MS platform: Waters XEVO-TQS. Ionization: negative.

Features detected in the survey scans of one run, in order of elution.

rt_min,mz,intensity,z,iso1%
0.44,174.351,1.6e6,-,-
0.44,217.448,1.5e6,-,-
0.44,61.829,1.5e6,-,-
0.44,112.808,1.5e6,-,-
0.44,310.874,1.3e6,-,-
0.44,140.794,1.2e6,-,-
0.44,112.616,1.1e6,-,-
0.44,216.744,1.0e6,-,-
0.48,58.370,3.6e6,-,-
0.48,175.184,2.7e6,-,-
0.48,254.909,1.9e6,-,-
0.48,335.270,1.9e6,-,-
0.48,262.593,1.7e6,-,-
0.48,196.316,1.7e6,-,-
0.48,209.060,1.6e6,-,-
0.48,113.128,1.4e6,-,-
0.48,62.149,1.4e6,-,-
0.48,310.746,1.3e6,-,-
0.48,112.744,1.2e6,-,-
0.48,314.844,1.2e6,-,-
0.48,286.734,1.0e6,-,-
0.48,113.256,8.6e5,-,-
0.48,216.616,8.0e5,-,-
0.51,173.455,4.2e6,-,-
0.51,163.336,3.3e6,-,-
0.51,292.817,2.8e6,-,-
0.51,340.841,1.4e6,-,-
0.51,163.528,1.2e6,-,-
0.51,76.816,9.5e5,-,-
0.54,232.433,2.5e6,-,-
0.54,183.060,2.4e6,-,-
0.54,262.529,2.0e6,-,-
0.54,362.099,2.0e6,-,-
0.54,282.892,1.8e6,-,-
0.54,169.932,1.6e6,-,-
0.58,254.781,1.5e6,-,-
0.61,217.320,1.4e6,-,-
0.68,244.728,2.1e6,-,-
0.68,196.124,1.4e6,-,-
0.71,61.701,2.4e6,-,-
